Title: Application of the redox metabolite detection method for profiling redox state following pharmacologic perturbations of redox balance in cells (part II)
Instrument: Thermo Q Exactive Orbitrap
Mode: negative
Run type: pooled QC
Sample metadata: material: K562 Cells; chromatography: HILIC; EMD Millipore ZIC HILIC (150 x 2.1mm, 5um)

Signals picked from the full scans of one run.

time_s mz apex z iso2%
513 129.019 1.3e7 1 -
513 85.030 2.2e6 - -
513 244.023 1.2e6 1 34
515 215.033 1.7e8 1 35
515 111.009 4.7e6 - -
515 308.099 2.8e6 1 2
515 229.997 2.3e6 - -
515 117.019 2.3e6 1 -
515 128.035 2.0e6 - -
515 229.000 1.4e6 1 -
517 118.051 6.5e6 - -
517 226.013 3.4e6 1 -
517 210.983 2.3e6 - -
517 101.024 1.6e6 - -
517 113.024 1.6e6 - -
518 367.106 3.0e6 1 5
521 292.073 5.9e6 1 36
521 242.080 4.3e6 1 1
523 88.040 1.0e7 - -
526 171.007 1.2e7 1 -
526 154.062 9.8e6 1 -
526 318.096 8.7e6 1 2
526 256.096 2.7e6 1 1
526 197.022 1.8e6 1 -
527 387.166 4.7e6 1 2
528 88.040 1.8e7 1 1
528 130.062 1.4e7 1 -
528 310.126 5.4e6 1 2
530 130.051 2.0e7 1 1
530 195.051 1.4e7 1 1
530 165.020 1.0e7 - -
530 121.030 3.9e6 1 -
530 112.052 1.2e6 - -
531 310.115 1.6e6 1 1
532 165.041 2.8e7 1 -
532 353.090 3.0e6 1 4
532 168.013 1.1e6 - -
536 139.985 4.2e7 1 9
536 87.009 3.8e6 - -
537 295.043 3.1e6 1 8
538 113.024 5.0e6 1 -
538 179.056 4.3e6 1 -
538 161.046 1.7e6 1 -
538 143.035 1.3e6 1 -
541 147.030 1.0e7 1 -
541 89.024 8.0e6 1 14
541 71.014 5.8e6 1 -
541 168.043 4.5e6 1 -
541 101.024 3.7e6 1 -
541 346.056 2.9e6 1 1
541 348.107 2.4e6 1 2
541 111.009 2.3e6 - -
541 117.019 1.6e6 - -
541 94.981 1.5e6 - -
541 379.070 1.3e6 - -
541 353.054 1.3e6 1 -
542 472.064 2.1e6 1 11
543 119.035 1.5e6 1 -
544 331.072 4.9e7 1 4
544 272.089 3.5e6 1 1
545 325.126 4.3e6 1 3
545 307.034 3.0e6 1 -
545 319.079 1.5e6 1 -
545 383.048 1.2e6 1 4
546 662.105 8.5e6 1 6
546 540.054 5.1e6 1 5
547 115.004 2.1e6 - -
547 108.013 1.2e6 - -
549 145.062 1.1e8 1 1
549 195.051 1.7e7 1 1
549 127.051 7.6e6 1 -
549 128.035 5.5e6 1 -
549 371.084 2.8e6 1 1
549 368.056 1.2e6 1 1
549 787.122 1.2e6 - -
549 167.044 1.1e6 - -
551 189.004 1.5e6 - -
553 838.140 1.8e6 - -
553 365.037 1.5e6 1 -
556 124.007 1.0e8 1 5
556 322.022 1.9e6 - -
557 300.040 4.0e7 1 4
557 499.052 1.5e6 - -
558 175.017 1.9e7 - -
558 131.046 9.6e6 - -
558 249.022 4.6e6 1 10
558 174.964 3.4e6 - -
558 358.047 2.3e6 - -
558 113.036 1.7e6 - -
558 271.004 1.6e6 - -
560 115.004 7.8e7 1 1
560 175.032 1.3e7 - -
560 175.035 8.9e6 - -
560 175.038 4.6e6 - -
560 175.012 3.5e6 - -
560 175.050 3.3e6 - -
560 456.087 3.2e6 - -
560 175.010 3.0e6 3 -
560 112.988 1.6e6 - -
560 131.035 1.2e6 - -
562 175.025 3.1e9 1 1
562 351.058 1.1e8 1 3
562 87.009 1.4e7 - -
562 174.017 7.4e6 - -
564 127.004 4.7e6 - -
564 175.040 3.1e6 - -
566 359.043 7.4e6 1 -
568 373.040 6.2e6 - -
568 254.991 3.7e6 - -
568 375.003 1.4e6 - -
571 406.009 3.7e6 1 6
573 229.977 1.9e6 1 1
575 121.030 3.5e6 1 -
575 385.063 2.4e6 1 4
575 209.031 2.1e6 - -
575 134.047 1.4e6 - -
576 534.123 2.3e6 1 7
576 390.082 1.4e6 1 1
577 165.020 1.1e7 1 -
577 367.053 8.5e6 1 4
577 102.056 1.4e6 - -
577 341.052 1.1e6 1 -
579 214.049 7.2e6 1 -
579 74.025 3.8e6 - -
581 96.970 3.0e7 - -
581 182.059 2.8e7 1 -
581 244.059 2.6e7 1 1
581 78.959 4.2e6 - -
581 280.036 3.8e6 1 1
581 122.985 3.1e6 - -
581 168.043 2.0e6 - -
581 427.126 1.5e6 1 1
581 114.020 1.2e6 - -
582 329.113 4.9e6 1 3
583 146.046 1.3e8 1 1
583 128.035 1.7e7 1 -
583 102.056 7.6e6 1 -
583 152.012 1.8e6 - -
583 154.028 1.1e6 - -
586 174.041 1.4e8 1 1
586 130.051 6.5e6 1 -
586 350.074 4.1e6 1 -
592 686.125 2.4e6 1 12
594 503.055 8.8e7 1 8
594 304.061 4.0e7 1 4
594 153.997 3.4e7 1 4
594 132.030 2.3e7 1 1
596 171.007 8.4e6 1 -
596 347.039 2.6e6 1 7
596 251.024 1.8e6 2 -
598 385.063 1.6e6 1 -
601 121.029 2.5e6 - -
603 426.023 5.2e6 1 9
603 135.030 4.8e6 - -
603 337.056 4.0e6 1 -
607 210.029 2.3e7 1 1
607 78.959 6.0e6 - -
607 421.065 4.9e6 1 2
607 192.018 2.5e6 - -
607 112.052 1.1e6 - -
609 302.534 3.8e6 2 -
610 606.076 3.3e7 1 5
611 277.944 1.4e7 1 9
611 117.019 7.5e6 1 -
611 613.143 1.7e6 1 6
611 273.038 1.6e6 1 -
613 168.991 2.8e6 - -
613 94.981 1.3e6 - -
615 361.018 4.0e6 1 2
615 379.029 1.1e6 - -
622 209.031 3.3e6 - -
624 191.020 1.4e7 1 1
624 147.030 1.0e7 - -
624 94.981 1.4e6 - -
624 111.009 1.2e6 1 -
626 129.019 7.9e6 1 1
626 145.014 5.0e6 1 1
626 87.009 2.9e6 1 -
626 101.025 2.7e6 1 -
626 401.058 1.4e6 1 -
626 383.048 1.3e6 - -
629 163.025 2.1e6 1 -
629 75.009 1.4e6 - -
631 96.970 3.3e6 - -
631 128.035 1.4e6 - -
634 229.012 2.6e6 1 2
635 245.972 7.1e6 1 4
635 326.989 1.2e6 1 3
637 78.959 6.7e6 - -
637 414.847 3.1e6 1 3
637 512.823 2.8e6 1 4
637 105.019 1.2e6 - -
639 96.970 4.5e7 1 1
639 176.936 2.3e7 - -
641 480.983 1.6e6 1 -
642 194.947 3.8e7 1 2
642 314.906 2.8e6 - -
642 333.060 2.6e6 1 -
642 412.883 2.1e6 - -
643 221.060 2.7e6 1 4
646 133.014 8.6e7 1 1
646 115.004 8.5e6 1 -
646 292.924 6.8e6 - -
646 168.991 3.0e6 - -
646 105.019 2.9e6 1 -
646 275.022 2.0e6 1 -
646 216.929 1.2e6 - -
646 89.024 1.2e6 - -
648 161.046 3.8e6 1 -
648 266.968 1.5e6 - -
649 357.000 3.1e6 1 3
650 179.056 7.0e7 1 1
650 96.970 2.6e7 - -
650 259.023 6.3e6 1 -
650 277.033 3.3e6 1 2
650 445.054 1.4e6 1 4
652 128.035 1.5e6 - -
654 289.033 3.1e6 1 3
655 263.475 3.6e6 2 -
656 505.989 5.9e7 1 3
658 426.023 5.9e6 1 -
659 527.957 4.8e6 1 15
659 285.050 2.9e6 1 2
663 282.020 1.4e6 2 -
664 565.049 2.6e7 1 4
665 135.030 4.6e7 - -
665 207.015 1.3e7 1 2
665 423.023 7.4e6 1 3
665 402.996 2.2e6 1 2
665 422.027 2.0e6 - -
670 136.033 1.9e6 - -
671 319.044 1.1e6 1 -
676 357.000 1.2e6 1 -
678 259.023 8.7e6 1 2
678 303.084 4.3e6 1 2
678 425.082 2.6e6 1 6
678 401.062 1.1e6 1 4
678 285.073 1.1e6 1 2
683 393.009 2.9e6 1 3
685 184.986 5.8e6 1 2
685 128.035 1.6e6 - -
685 261.949 1.6e6 1 9
692 118.999 1.3e6 1 -
707 166.975 4.2e6 1 -
707 78.959 1.2e6 - -
708 611.148 3.1e6 1 10
711 165.041 3.2e6 1 -
711 209.031 2.1e6 1 -
716 88.988 3.9e6 1 1
718 96.960 1.8e6 - -
720 482.961 2.0e7 1 3
721 504.930 2.1e6 1 14
722 402.996 1.6e6 1 2
723 251.962 1.2e6 2 -
726 96.960 3.1e7 - -
726 194.928 2.8e7 1 9
726 128.035 1.3e6 - -
729 173.009 2.8e6 1 -
729 216.910 2.0e6 - -
731 129.019 1.8e6 1 -
735 111.009 2.2e6 1 -
736 338.990 6.8e6 1 3
737 191.020 3.2e7 1 1
740 128.035 1.1e6 - -
743 481.978 4.1e6 1 3
757 122.991 1.8e6 - -
759 106.996 9.4e6 - -
759 197.976 2.5e6 - -
761 123.999 7.5e6 1 6
763 197.987 5.3e8 1 5
763 153.997 6.0e7 1 5
763 152.989 8.3e6 1 5
763 108.004 4.1e6 1 -
763 151.994 2.7e6 1 16
763 198.986 2.6e6 - -
765 418.963 1.5e6 - -
766 197.996 3.7e6 - -
766 122.991 3.2e6 1 26
766 110.991 1.7e6 - -
768 197.979 2.5e6 - -
768 213.982 1.5e6 - -
768 128.035 1.4e6 - -
768 219.969 1.1e6 - -
782 579.029 4.1e6 1 5
783 216.015 1.6e6 1 -
786 521.984 2.1e6 1 3
801 128.035 1.2e6 - -
814 145.098 2.2e6 1 -
818 320.063 9.5e6 1 2
818 302.052 4.0e6 1 2
818 121.030 1.2e6 - -
840 195.087 1.2e6 1 -
842 369.199 2.9e6 - -
848 173.105 5.2e7 1 -
848 131.083 1.0e7 1 -
848 521.328 5.0e6 1 3
848 347.217 3.1e6 1 1
848 695.444 2.4e6 1 6
851 156.078 1.1e6 1 -
936 410.961 3.8e6 1 8
1133 100.986 2.4e7 - -
1133 268.924 8.6e6 - -
1133 144.976 2.4e6 - -
1133 229.935 1.8e6 - -
1133 335.900 1.5e6 - -
1133 272.922 1.3e6 - -
1133 230.936 1.3e6 - -
1135 162.960 3.4e7 1 1
1135 206.950 1.4e7 - -
1135 166.958 1.0e7 1 -
1135 824.729 5.4e6 - -
1135 184.968 4.8e6 - -
1135 96.988 1.6e6 - -
1135 145.984 1.2e6 - -
1137 228.932 8.0e7 - -
1137 188.939 8.0e7 1 2
1137 294.904 4.6e7 1 2
1137 334.896 4.3e7 - -
1137 400.868 4.1e7 1 2
1137 440.861 2.0e7 1 -
1137 347.886 1.3e7 - -
1137 506.832 1.2e7 1 -
1137 367.883 1.1e7 1 -
1137 612.799 9.2e6 1 5
1137 312.914 6.8e6 1 4
1137 546.825 6.0e6 1 5
1137 718.764 2.4e6 1 -
1137 632.795 1.7e6 - -
1137 348.388 1.5e6 - -
1137 665.781 1.3e6 1 -
1137 685.779 1.3e6 1 -
1139 122.968 5.5e7 1 1
1139 140.978 1.1e7 - -
1141 930.694 3.3e6 - -
1141 559.816 1.9e6 - -
1141 579.812 1.7e6 - -
1141 738.760 1.2e6 - -
1145 166.957 8.6e6 - -
1167 244.906 1.2e6 1 7
1169 204.913 2.4e6 1 7
1171 260.880 1.2e6 1 13
1174 138.942 2.6e6 - -
1180 220.887 4.7e6 1 16
1180 276.854 2.5e6 1 22
1180 358.800 1.6e6 1 26
1180 95.986 1.2e6 - -
1182 154.916 7.5e6 1 15
1182 139.976 1.2e6 - -
1184 116.960 2.9e7 1 7
1184 236.861 2.1e7 1 22
1184 160.950 8.0e6 - -
1184 198.905 7.0e6 1 15
1184 292.828 5.9e6 - -
1184 374.774 4.1e6 1 34
1184 336.818 3.0e6 - -
1184 294.826 1.7e6 1 11
1184 430.740 1.5e6 1 -
1184 512.686 1.3e6 - -
1187 72.970 8.8e6 - -
